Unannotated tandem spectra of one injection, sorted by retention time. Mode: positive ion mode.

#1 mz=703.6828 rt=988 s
pk 263.1401 33; pk 350.1193 31; pk 378.1780 18; pk 392.2421 32; pk 419.1651 75; pk 447.2566 21; pk 465.2408 19; pk 569.2817 100; pk 570.3113 60; pk 658.2214 17; pk 659.2345 15; pk 669.2719 17; pk 671.3887 28; pk 680.6477 22; pk 681.3738 16; pk 684.3635 19; pk 684.6807 41; pk 685.4574 23; pk 686.9296 28; pk 701.4055 88; pk 701.7680 68; pk 702.1428 36

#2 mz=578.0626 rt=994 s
pk 239.1467 15; pk 274.9644 13; pk 278.1713 22; pk 280.2674 17; pk 295.2292 19; pk 297.2777 13; pk 320.1465 16; pk 395.1359 22; pk 405.2668 22; pk 406.1159 14; pk 418.3350 14; pk 419.2658 19; pk 435.1780 14; pk 515.3919 17; pk 517.4281 17; pk 535.4256 24; pk 558.3741 37; pk 558.6455 23; pk 559.4039 18; pk 560.4597 26; pk 575.4176 28; pk 576.3965 100

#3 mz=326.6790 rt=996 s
pk 123.1272 81; pk 134.1468 65; pk 158.8372 78; pk 172.2093 38; pk 177.0845 47; pk 233.8343 38; pk 254.0850 100; pk 255.8035 81; pk 261.2718 51; pk 278.2721 32; pk 279.2405 34; pk 282.2749 47; pk 284.2719 71; pk 299.0846 52; pk 306.2718 80; pk 308.3172 90; pk 309.2398 37

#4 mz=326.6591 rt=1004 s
pk 186.2387 100; pk 187.2036 11; pk 293.0769 2; pk 306.1640 3

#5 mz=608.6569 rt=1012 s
pk 282.3245 6; pk 300.3318 12; pk 339.2775 4; pk 340.3945 5; pk 347.2952 4; pk 354.3858 100; pk 355.0088 6; pk 374.2133 3; pk 445.2414 3; pk 463.2620 4; pk 519.4225 18; pk 539.3030 4; pk 547.3086 20; pk 547.4517 4; pk 564.2329 4; pk 569.1160 4; pk 574.4788 5; pk 589.1686 3; pk 592.3781 8; pk 592.6368 9; pk 599.2722 3; pk 606.4805 15

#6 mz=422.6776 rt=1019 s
pk 134.1492 5; pk 148.1506 7; pk 176.1693 3; pk 195.0793 31; pk 239.0529 4; pk 296.2764 7; pk 322.2552 14; pk 323.2705 3; pk 324.2984 3; pk 336.2419 100; pk 337.2604 26; pk 338.3223 6; pk 350.2941 12; pk 351.3138 9; pk 364.2654 5; pk 365.3326 3; pk 376.8844 5; pk 377.2212 21; pk 378.1952 7; pk 387.3171 2; pk 404.3495 3; pk 405.2277 5

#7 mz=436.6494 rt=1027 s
pk 134.1433 35; pk 135.1574 3; pk 148.1525 15; pk 162.1430 5; pk 195.1458 19; pk 296.1620 5; pk 310.1743 3; pk 312.1694 3; pk 322.2270 4; pk 336.2748 40; pk 337.2610 32; pk 350.2834 100; pk 351.2709 30; pk 352.2355 6; pk 364.2460 10; pk 365.3249 9; pk 391.1346 17; pk 392.3243 4; pk 393.3113 4; pk 406.2509 3; pk 418.4255 5; pk 419.3492 5

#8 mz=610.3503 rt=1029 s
pk 282.2871 5; pk 300.3544 10; pk 301.2866 2; pk 326.1716 3; pk 340.3383 8; pk 354.4022 100; pk 355.0379 12; pk 355.3785 18; pk 355.9917 4; pk 367.2600 8; pk 547.4611 2; pk 591.3101 4; pk 592.5239 10; pk 593.6287 4; pk 604.2855 3; pk 605.3788 12; pk 606.3998 3; pk 606.6195 4; pk 608.4482 15

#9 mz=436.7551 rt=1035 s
pk 134.1518 25; pk 148.0733 11; pk 195.0729 25; pk 237.2961 6; pk 239.0530 11; pk 279.1127 7; pk 310.1840 5; pk 322.2241 8; pk 336.2866 98; pk 337.2820 39; pk 338.2797 5; pk 339.1739 6; pk 350.2930 100; pk 351.3176 30; pk 364.2058 11; pk 365.2879 10; pk 369.6527 6; pk 378.2975 7; pk 390.9595 11; pk 391.2042 19; pk 392.1040 6; pk 420.3477 4

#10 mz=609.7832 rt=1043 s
pk 268.8550 4; pk 282.2705 6; pk 297.1619 4; pk 300.2921 7; pk 314.0745 5; pk 340.3759 6; pk 352.2092 6; pk 354.3831 100; pk 355.0468 27; pk 355.4265 16; pk 367.3068 6; pk 405.3321 4; pk 442.7066 6; pk 514.1155 4; pk 565.6821 5; pk 568.0302 5; pk 574.5519 5; pk 589.9224 5; pk 590.5339 37; pk 591.2141 7; pk 591.4890 14; pk 592.5801 9

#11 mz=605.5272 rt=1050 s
pk 319.2619 27; pk 333.0973 31; pk 479.4092 31; pk 498.8968 26; pk 502.2287 47; pk 504.2344 29; pk 517.5033 28; pk 536.5957 29; pk 556.3046 27; pk 559.3094 58; pk 569.5040 25; pk 575.5590 51; pk 576.2428 40; pk 584.6826 26; pk 585.5720 26; pk 585.8392 34; pk 586.4863 100; pk 587.3804 54; pk 588.2637 46; pk 589.2561 46; pk 595.0795 41; pk 603.3794 52

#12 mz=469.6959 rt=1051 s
pk 300.2832 38; pk 300.7539 20; pk 328.1741 34; pk 329.1591 25; pk 329.6895 24; pk 337.1520 36; pk 339.1487 100; pk 340.1514 33; pk 341.1510 32; pk 379.1808 32; pk 385.2573 25; pk 392.2377 21; pk 392.7411 19; pk 393.1848 19; pk 405.2888 18; pk 406.2181 24; pk 413.2460 22; pk 420.2796 23; pk 421.2187 22; pk 433.9143 19; pk 434.3009 37; pk 441.7158 23

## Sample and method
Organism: Fungi
Mass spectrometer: amaZon X
Preparation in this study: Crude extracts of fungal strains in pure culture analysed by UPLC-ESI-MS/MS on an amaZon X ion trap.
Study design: Crude extracts of many fungal strains isolated from plant root endosphere were profiled by UPLC-ESI-MS/MS for chemotaxonomy. Each run is a different strain in pure culture.
Sample: material: crude extract of pure fungal culture; setting: root endosphere isolate; method: UPLC-ESI-MS/MS, amaZon X
Title: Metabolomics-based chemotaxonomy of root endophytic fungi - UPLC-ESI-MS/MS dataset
